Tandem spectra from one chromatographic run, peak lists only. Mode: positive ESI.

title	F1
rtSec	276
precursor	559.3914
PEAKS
159.0632  6
173.0868  5
175.0631  6
263.1172  4
270.1878  51
271.1859  6
271.2647  5
272.2046  46
272.9364  5
273.2061  11
288.1957  100
289.2022  23
290.2082  4
297.2102  4
298.2204  15
302.0207  5
329.1221  5
361.3875  7
424.8418  4
502.9004  4
515.1239  4
556.7732  4
//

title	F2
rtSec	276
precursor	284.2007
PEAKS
146.0591  28
147.0683  11
158.0661  14
159.0702  96
160.0747  12
162.0524  25
172.0734  31
173.0734  11
175.0585  44
183.0642  16
184.0747  67
185.0832  13
186.0585  100
188.0707  46
189.0735  17
192.0713  12
198.0880  45
200.0731  15
202.0803  15
214.1193  15
270.1832  19
284.2007  58
//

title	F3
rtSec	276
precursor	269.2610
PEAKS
92.0616  2
147.0657  4
158.0730  3
159.0702  55
160.0723  6
162.0559  3
168.0836  7
169.0779  4
170.0562  4
172.0770  30
172.9556  3
173.0807  5
184.0764  100
185.0815  46
186.0876  12
187.0952  5
190.9511  2
198.0929  5
236.1569  3
242.1401  3
242.9044  3
267.2796  3
//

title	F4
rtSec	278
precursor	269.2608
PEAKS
154.0681  3
158.0653  6
159.0695  57
160.0726  4
168.0812  15
171.0888  5
171.1638  4
172.0795  21
173.0788  4
175.0634  4
182.0816  6
183.0615  5
184.0755  100
185.0829  62
186.0845  7
187.0869  4
191.0484  4
199.0868  6
212.1554  5
237.9632  4
242.1604  4
267.2861  4
//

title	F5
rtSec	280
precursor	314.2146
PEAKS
132.0506  6
144.0443  6
154.0683  6
158.0600  21
159.0682  89
160.0743  21
162.0541  19
172.0766  67
174.0610  7
175.0639  20
183.0678  9
184.0750  27
185.0839  9
186.0886  9
188.0714  14
196.0718  6
198.0907  9
202.0862  6
212.1060  13
216.1043  17
296.2039  13
314.2124  100
//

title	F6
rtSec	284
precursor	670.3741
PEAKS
85.0309  14
149.0154  13
153.0371  15
153.1283  22
173.0119  17
185.0093  12
203.0236  12
211.1298  18
245.0281  32
281.0527  13
295.1490  14
315.1049  100
317.1207  15
329.1232  18
357.1934  14
381.2556  48
381.8458  13
409.1128  17
503.2553  27
527.3171  26
537.2158  16
543.2883  12
//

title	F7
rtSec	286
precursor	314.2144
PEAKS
158.0615  13
159.0680  61
160.0742  21
162.0572  8
172.0764  40
173.0831  5
174.0587  9
175.0624  16
176.0726  9
183.0688  9
184.0756  22
185.0776  12
186.0882  8
188.0716  17
198.0929  7
202.0883  5
210.0933  7
212.1026  14
216.1045  7
296.2028  15
312.2055  5
314.2123  100
//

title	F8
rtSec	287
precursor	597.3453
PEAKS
123.0131  7
158.9842  8
170.9976  8
189.0105  7
195.2033  11
245.0363  7
263.0496  10
265.2216  7
284.1999  10
297.2008  8
298.2159  100
299.2171  14
300.1973  7
301.0482  7
305.1319  7
314.2124  43
315.2125  12
389.3564  7
409.1824  12
433.2472  9
561.2943  11
565.2609  9
//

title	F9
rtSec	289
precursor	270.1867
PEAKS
144.0314  9
147.0688  9
159.0702  31
160.0673  15
172.0784  35
173.9691  12
174.0868  10
175.0632  19
182.1852  11
183.0724  11
184.0726  61
185.0728  19
186.0711  8
188.0737  10
197.0776  7
209.9760  10
214.1286  11
270.1873  100
//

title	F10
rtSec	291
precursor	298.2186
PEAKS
130.0672  6
146.0585  8
158.0551  5
159.0705  51
160.0718  8
168.0827  6
172.0767  37
173.0775  11
174.0827  5
175.0620  7
183.0660  7
184.0736  26
185.0839  10
186.0892  8
196.0734  8
197.0795  9
198.0896  21
199.0948  6
210.0937  18
211.0947  14
296.2025  39
298.2195  100
//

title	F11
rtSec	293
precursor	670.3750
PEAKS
71.0510  19
171.0683  22
171.1389  21
185.0112  20
191.0220  31
203.0249  26
227.0205  32
245.0367  26
263.0408  34
287.1279  20
305.1200  34
313.1344  24
315.1039  100
317.1287  20
381.2597  100
391.1570  27
392.1735  19
409.1659  53
503.2448  52
527.3265  69
537.2246  41
561.2899  36
//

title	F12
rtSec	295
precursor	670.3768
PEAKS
85.0313  12
129.0554  11
153.0560  12
185.0116  11
203.0217  21
211.1304  20
245.0334  23
263.0465  21
263.1153  9
315.1042  58
331.1391  14
333.1084  11
373.1589  12
381.2644  100
391.1561  10
409.1662  13
503.2479  41
527.3177  22
528.3191  10
537.2194  18
538.2308  12
561.2970  26
//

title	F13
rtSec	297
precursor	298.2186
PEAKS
118.0589  2
130.0749  2
144.0775  3
146.0583  6
158.0577  6
159.0684  44
160.0735  4
168.0810  4
169.0858  2
172.0783  23
173.0814  8
174.0603  2
175.0610  4
184.0756  44
185.0850  26
186.0911  6
186.9131  2
188.9928  3
200.8901  3
212.1003  3
296.2025  6
298.2172  100
//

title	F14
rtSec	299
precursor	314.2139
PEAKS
146.0621  6
147.0656  6
158.0585  7
159.0702  31
162.0576  15
172.0780  21
174.0556  17
175.0649  36
176.0703  6
184.0755  25
185.0802  8
186.0876  7
188.0697  19
198.0907  13
202.0934  8
212.1051  6
214.1194  6
227.0968  8
245.1034  11
263.1120  10
312.2344  19
314.2123  100
//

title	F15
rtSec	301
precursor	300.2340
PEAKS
129.0592  1
130.0713  1
145.0621  1
146.0659  1
158.0624  1
159.0680  32
160.0716  5
167.0739  1
168.0846  3
172.0775  17
173.0836  4
183.0640  1
184.0771  28
185.0833  12
186.0940  4
188.0798  1
198.0912  4
200.1034  2
214.1275  1
245.1107  1
298.2192  56
300.2324  100
//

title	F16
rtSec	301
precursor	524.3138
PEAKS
83.0478  15
85.0284  32
96.0612  22
116.9880  19
127.0325  21
135.1243  15
158.9967  15
161.0124  20
191.0420  17
203.0224  15
204.0282  17
211.1292  63
221.1056  18
227.1017  21
263.0358  19
282.1334  18
302.0554  15
335.1410  15
357.1887  45
373.1472  20
381.2602  100
415.2398  33
//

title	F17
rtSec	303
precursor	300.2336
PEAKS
97.1074  1
123.1193  1
145.0509  1
157.9297  1
158.0579  1
159.0692  18
160.0686  2
168.0818  3
172.0769  11
173.0847  5
175.0557  1
183.0641  1
184.0769  23
185.0820  9
186.0890  4
199.0876  1
200.1038  1
214.1217  1
221.8457  1
266.9441  1
298.2175  58
300.2325  100
//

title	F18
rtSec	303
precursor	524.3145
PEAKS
71.0513  11
85.0266  11
153.1270  10
159.0692  10
203.0230  22
203.0927  20
208.2104  10
211.1308  39
221.1058  21
225.0280  10
245.1228  11
263.0434  20
263.1149  12
271.1928  12
275.1117  10
281.1220  13
288.1071  12
317.1254  13
357.1897  61
373.1529  16
381.2622  100
409.1690  14
//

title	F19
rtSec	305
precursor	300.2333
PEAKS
130.0678  1
146.0635  2
158.0708  1
159.0700  26
160.0714  2
168.0799  2
172.0760  21
173.0894  2
174.0471  1
175.0581  2
184.0764  31
185.0822  12
186.0902  7
187.9343  2
198.0947  4
199.0753  1
200.1019  2
202.0880  1
214.1133  2
245.1163  1
298.2161  51
300.2334  100
//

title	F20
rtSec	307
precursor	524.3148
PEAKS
71.0511  26
98.9752  25
153.1284  21
203.0231  14
211.1324  64
221.0307  24
227.0928  16
245.1046  37
249.0937  19
263.0430  25
263.1182  62
281.1227  15
287.1156  25
299.1142  14
329.1198  16
349.1481  24
355.2029  15
357.1903  92
381.2642  100
391.1668  24
409.1791  28
415.2365  25
//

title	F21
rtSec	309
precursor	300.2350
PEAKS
132.0497  1
144.0851  1
159.0704  27
160.0735  2
161.0689  1
168.0825  2
169.0838  1
170.0594  1
172.0761  17
173.0842  2
184.0769  22
185.0834  12
186.0941  5
187.0935  1
198.0918  3
200.1087  1
214.1236  1
228.1333  1
256.1754  1
298.2196  50
300.2347  100
//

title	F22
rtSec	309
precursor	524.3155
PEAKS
98.9752  10
101.0596  12
116.9879  9
153.1296  11
201.0099  13
211.1311  38
227.0357  8
245.0294  9
245.1062  13
263.1100  21
272.1906  10
287.1221  7
299.1190  10
305.1281  16
313.1196  9
331.1410  18
357.1881  80
373.2263  8
381.2628  100
391.1752  9
409.1754  8
416.2335  9
//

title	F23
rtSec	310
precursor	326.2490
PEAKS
144.0468  4
159.0712  24
160.0680  4
169.0858  3
172.0733  23
173.0838  12
178.0451  3
183.0639  3
184.0748  26
185.0830  4
186.0890  7
190.0305  6
197.0867  3
198.0862  14
199.0981  15
202.0934  5
205.0491  3
214.1228  4
245.0960  3
248.9831  3
324.2316  62
326.2486  100
//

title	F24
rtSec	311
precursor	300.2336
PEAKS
132.0742  4
134.9909  4
158.1939  4
159.0688  31
160.0718  3
172.0761  36
173.0855  12
174.0562  5
175.0638  8
176.0672  4
184.0771  24
185.0853  19
186.1037  5
192.0721  5
198.0901  8
203.1004  3
212.1094  4
245.1158  3
263.1286  4
298.2195  45
298.3355  4
300.2304  100
//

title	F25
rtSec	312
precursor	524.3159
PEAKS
73.0310  11
116.9879  13
145.0123  13
153.1254  15
169.0526  20
179.0134  12
203.0277  12
209.0294  12
211.1317  67
227.0935  16
245.0315  24
245.1087  30
263.0401  11
264.1221  17
287.1586  13
305.1279  12
306.8933  15
323.1412  13
357.1877  100
381.2675  92
409.1724  14
415.2356  14
//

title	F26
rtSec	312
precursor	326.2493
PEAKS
120.0478  4
123.1191  3
153.0574  4
159.0669  18
160.0782  8
172.0757  43
173.0809  8
180.0835  4
183.0668  3
184.0767  16
185.0840  7
186.0717  4
197.0777  3
198.0952  15
199.0940  8
200.1048  3
200.9171  3
202.0933  3
224.1129  4
225.1201  7
324.2354  49
326.2483  100
//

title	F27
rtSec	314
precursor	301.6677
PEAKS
144.0239  15
146.0581  42
159.0699  38
168.0761  13
172.0744  100
173.0834  19
174.0533  24
175.0621  61
184.0764  29
185.0748  21
186.0861  33
200.1087  14
209.1216  22
212.2395  29
214.1287  21
223.1098  24
243.0744  15
245.0959  16
263.1137  26
286.1948  15
299.2191  29
299.3472  21
//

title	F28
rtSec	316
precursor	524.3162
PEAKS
153.1268  23
169.0492  13
185.0127  27
191.0310  13
203.0218  22
211.1308  81
227.0972  30
245.0344  44
245.1087  35
263.0461  19
263.1206  15
287.1156  30
305.1272  23
317.1251  15
323.1419  18
357.1898  92
373.2195  15
381.2648  100
409.1728  26
415.2376  31
416.2486  13
433.2493  18
//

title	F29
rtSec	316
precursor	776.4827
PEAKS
85.0298  16
147.0692  9
245.1086  14
263.0414  13
269.1039  10
305.1289  13
313.1276  14
331.1475  10
357.2389  12
366.2206  11
378.2600  12
378.7490  14
391.1630  12
409.1784  16
415.2335  21
433.2417  26
451.2833  16
543.2827  56
544.2904  23
561.2941  100
562.2914  25
755.4973  11
//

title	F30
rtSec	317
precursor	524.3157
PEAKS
85.0306  21
153.1275  20
161.0145  17
177.0108  19
191.0279  15
203.0215  16
211.1300  100
219.0173  15
245.0305  17
245.1052  22
263.0530  24
263.1191  35
287.1169  31
305.1298  26
317.1236  14
329.1267  14
335.1409  14
347.1400  13
357.1918  85
381.2600  85
409.1795  15
415.2404  17
//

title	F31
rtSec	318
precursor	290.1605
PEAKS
97.0193  1
120.0269  1
133.0528  2
146.0581  2
147.0708  3
148.9922  1
158.0561  1
159.0690  1
167.0695  2
174.0533  2
175.0640  33
176.0658  7
186.0558  1
187.0525  1
188.0721  7
189.0785  6
202.0868  1
227.0998  2
245.1081  5
263.1210  4
287.1851  3
288.1974  100
//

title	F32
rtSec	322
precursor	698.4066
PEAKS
85.0302  43
171.0687  19
185.0157  19
189.0104  21
211.1362  18
245.0363  37
263.0439  50
273.1379  24
275.1183  27
305.1320  30
315.1025  90
331.1548  29
333.1096  22
373.1575  29
391.1504  23
409.1686  32
409.2924  100
437.2070  20
503.2471  31
537.2278  31
538.2327  23
555.3563  43
//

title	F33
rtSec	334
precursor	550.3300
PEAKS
87.0441  19
135.1165  19
169.0490  28
183.0117  19
187.0607  40
201.0043  24
203.0302  20
211.1302  77
221.1050  25
260.1587  24
263.0433  46
263.1177  24
271.1223  23
291.1324  21
295.1069  19
305.1307  20
317.1357  31
329.1262  34
357.1891  100
407.2761  81
408.2741  24
409.1672  49
//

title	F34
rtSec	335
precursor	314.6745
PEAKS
146.0576  32
147.0674  34
159.0686  28
174.0518  29
175.0596  100
179.0155  15
186.0557  49
188.0663  49
189.0742  35
192.0717  16
193.9135  16
202.0839  22
203.1000  25
230.1176  17
244.1383  27
251.0688  20
256.1339  14
263.0660  18
265.1481  15
273.1582  18
296.3288  32
312.1955  50
//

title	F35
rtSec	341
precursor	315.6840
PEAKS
130.0675  12
138.9669  12
145.0813  13
146.0636  15
162.0653  15
167.0364  22
174.0603  12
175.0621  100
176.0683  22
177.0682  14
186.0543  13
188.0703  41
205.0124  12
227.1456  16
231.1208  15
244.1387  18
249.0971  18
265.1175  13
272.2008  15
286.2162  13
291.1765  14
296.3376  24
//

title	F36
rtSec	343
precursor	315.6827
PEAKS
97.9696  13
130.0676  10
146.0610  11
147.0689  17
162.0492  15
174.0532  10
175.0640  100
186.0578  12
188.0731  42
189.0804  24
199.0747  11
203.0913  16
210.0905  11
211.1080  10
228.1266  10
239.1236  12
245.1358  11
253.9256  12
284.1819  11
296.3435  28
297.3324  17
299.3361  13
//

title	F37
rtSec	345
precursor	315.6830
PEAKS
116.0041  13
128.9867  25
134.0594  9
146.0590  33
159.0609  10
160.0835  9
172.0827  9
174.0582  21
175.0635  100
176.0671  9
186.0533  38
188.0731  42
189.0757  20
202.0788  12
209.0847  11
214.0914  11
217.0487  10
242.1113  11
244.1388  11
256.1243  12
258.9167  9
291.1983  10
//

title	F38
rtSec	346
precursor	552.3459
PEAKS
85.0283  18
153.1310  14
177.0003  16
187.0525  21
199.1770  18
211.1289  70
227.1011  13
239.1588  34
245.1084  22
257.1671  16
263.0424  18
264.1220  16
273.1364  42
305.1280  23
329.1318  18
357.1846  49
385.2271  37
409.1704  14
409.2952  100
426.2502  16
438.2031  14
461.2756  19
//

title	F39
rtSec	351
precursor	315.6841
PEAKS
134.0624  26
142.0720  26
146.0578  74
147.0619  52
160.0751  31
162.0489  21
174.0570  47
175.0639  100
176.0770  21
177.0595  20
182.9083  24
185.9032  36
186.0687  45
188.0798  54
189.0713  46
201.0794  27
214.1131  29
215.0901  33
216.1009  22
236.1183  21
293.1372  29
296.3346  47
//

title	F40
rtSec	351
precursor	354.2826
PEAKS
93.0674  9
109.1074  11
123.1189  13
158.0494  12
159.0701  9
160.0729  18
172.0740  9
174.0866  7
184.0739  8
186.0857  9
187.0870  9
212.9175  6
228.1359  8
235.9714  13
267.1656  6
270.2794  7
303.1968  7
321.1923  8
321.3180  6
352.2653  17
354.2803  100
//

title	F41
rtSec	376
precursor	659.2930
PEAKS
96.0925  8
167.1520  6
168.0101  8
391.1617  12
393.1640  8
399.1904  7
428.2668  6
581.2697  8
659.2878  100
//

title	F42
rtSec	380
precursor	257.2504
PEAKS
146.0577  17
147.0812  8
154.9636  10
156.9376  12
159.0688  7
175.0621  100
176.0632  18
186.0547  29
188.0758  18
189.0802  6
198.0900  10
198.9162  12
199.9153  6
200.1046  6
202.0908  7
214.0912  7
252.9512  8
//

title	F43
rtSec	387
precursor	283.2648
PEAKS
69.0773  11
95.0891  7
115.0587  7
132.0450  13
146.0636  16
147.0612  7
158.0576  8
161.0446  8
162.0573  9
174.0532  8
175.0645  51
176.0688  8
186.0573  100
188.0694  16
188.1699  8
192.0633  7
198.0543  12
199.0782  8
200.0777  8
201.0798  21
202.0843  16
226.1020  8
//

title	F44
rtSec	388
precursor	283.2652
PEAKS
93.0736  7
121.1045  6
135.1241  5
146.0607  12
147.0841  5
149.8802  8
154.0445  7
158.0734  4
174.0498  10
175.0655  18
186.0533  100
188.0700  10
200.0736  12
201.0795  4
202.0853  16
214.0974  6
230.1138  5
247.2357  5
//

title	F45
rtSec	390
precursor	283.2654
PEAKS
132.0448  7
139.1096  8
140.1112  8
146.0551  16
147.0687  11
167.1434  16
170.0650  10
173.0957  8
174.0867  13
175.0635  72
184.0775  9
186.0560  100
188.0681  34
189.1087  10
200.0750  16
201.0739  13
202.0862  25
253.1641  9
//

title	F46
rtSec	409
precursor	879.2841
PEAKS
116.0546  5
117.0570  3
128.1450  1
172.1154  34
173.1297  3
174.1123  2
286.0387  3
286.1866  1
288.0395  3
429.7324  2
445.2506  1
465.1454  1
471.1064  100
472.1058  32
473.1024  43
474.1033  10
474.8737  1
475.0903  3
540.2510  1
577.6948  1
697.1316  1
717.7124  2
//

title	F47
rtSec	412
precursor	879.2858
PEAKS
116.0494  14
172.1197  23
173.1124  17
260.1691  5
286.0410  7
286.1728  11
287.0360  5
313.2682  6
324.8353  11
395.1752  6
442.2818  6
470.1891  5
471.1078  100
472.1107  17
473.1039  35
474.0964  17
475.1029  10
584.2380  5
636.2347  4
736.2364  5
//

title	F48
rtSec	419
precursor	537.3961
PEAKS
132.0450  6
177.1107  9
184.8880  8
228.1363  7
247.1759  6
260.1695  5
284.2249  11
286.1779  13
344.6711  7
407.3050  7
431.2792  5
534.3846  14
535.4460  10
537.3910  100
//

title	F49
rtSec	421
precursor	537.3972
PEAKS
147.0695  8
173.0715  6
258.1594  8
270.1867  7
276.1817  6
287.1889  5
302.1759  9
369.2241  6
492.4674  5
495.3139  13
496.2575  4
537.3948  100
//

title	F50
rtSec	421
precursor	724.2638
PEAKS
223.0536  6
279.1176  5
306.2139  4
349.0577  7
359.0492  12
369.0526  4
377.0762  4
381.0716  4
399.0850  6
415.1052  5
417.1106  8
433.1097  5
446.9482  4
513.0959  4
627.1798  8
667.2071  18
669.2045  6
683.2357  100
684.2334  53
685.2313  77
686.2403  14
721.3528  4
//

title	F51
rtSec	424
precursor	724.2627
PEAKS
241.2016  5
265.2442  3
279.1198  4
333.0230  6
335.0384  5
349.1378  3
359.0459  4
367.0851  6
401.0847  4
415.1204  4
445.2401  3
533.1959  3
579.5327  3
627.1702  6
643.3185  4
667.2123  11
669.1931  3
683.2402  100
684.2438  24
685.2455  26
686.2435  8
687.2315  3
//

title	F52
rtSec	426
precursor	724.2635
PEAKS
174.1211  3
279.1200  4
349.0629  4
359.0496  3
381.0670  3
399.0765  4
400.0889  2
403.1128  4
415.1040  3
418.1102  3
433.1136  3
437.0981  4
473.8473  3
549.2185  3
627.1758  6
667.2029  16
668.2107  5
669.1916  8
683.2346  100
684.2339  28
685.2353  36
686.2352  8
//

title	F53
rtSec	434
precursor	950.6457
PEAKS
286.1815  100
287.1838  19
288.1965  82
289.2000  15
290.2013  1
//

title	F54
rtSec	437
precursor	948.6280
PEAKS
286.1805  100
287.1832  15
288.1972  54
289.1996  10
//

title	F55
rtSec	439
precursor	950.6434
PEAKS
286.1816  100
287.1847  16
288.1973  68
289.1997  11
290.1988  2
//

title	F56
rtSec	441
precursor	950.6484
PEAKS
284.1638  1
286.1826  100
287.1846  15
288.1975  68
289.1989  10
290.1980  2
//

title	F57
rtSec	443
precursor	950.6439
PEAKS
286.1810  100
287.1830  19
288.1964  76
289.1973  12
290.2039  2
//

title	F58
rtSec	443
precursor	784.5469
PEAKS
118.1279  4
121.9899  4
122.0984  100
123.0919  26
124.0884  20
270.1955  6
271.1813  4
440.2331  6
452.2977  5
495.4109  5
496.2625  7
508.7074  4
551.3133  4
552.3334  4
607.3831  11
608.3867  7
663.4332  5
697.6176  4
//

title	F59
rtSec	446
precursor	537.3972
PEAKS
186.0500  8
252.0685  5
260.1574  6
276.1675  7
286.1828  6
320.1519  5
369.2199  6
371.2068  7
489.5100  5
534.9852  5
537.3946  100
//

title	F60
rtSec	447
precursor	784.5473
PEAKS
122.0976  100
123.0990  17
124.0867  13
220.9996  5
244.1272  6
276.1463  8
286.0418  5
302.1860  5
329.2484  5
452.8107  7
495.2397  4
551.3094  7
607.3842  6
663.4422  5
701.4071  5
//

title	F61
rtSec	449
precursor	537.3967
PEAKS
186.0852  9
215.1269  6
254.8292  9
285.1700  7
286.1719  8
369.2209  6
386.3039  7
487.3418  7
497.2841  5
509.9000  9
533.3807  9
534.3232  7
537.3951  100
//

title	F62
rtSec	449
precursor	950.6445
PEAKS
286.1794  100
287.1821  23
288.1957  97
289.1985  27
290.2035  1
//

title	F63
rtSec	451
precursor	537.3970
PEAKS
175.0640  8
258.1501  8
284.7950  10
286.1787  10
299.1711  7
300.8824  6
314.2852  6
389.1930  5
497.3154  6
518.6046  5
535.3287  5
537.3900  100
//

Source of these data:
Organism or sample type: Pseudomonas aeruginosa
Mass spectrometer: microTOF LC
Run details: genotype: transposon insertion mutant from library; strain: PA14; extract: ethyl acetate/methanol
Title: P aeruginosa PA14 transposon library ethyl acetate/methanol extractions
Keywords: proteomics
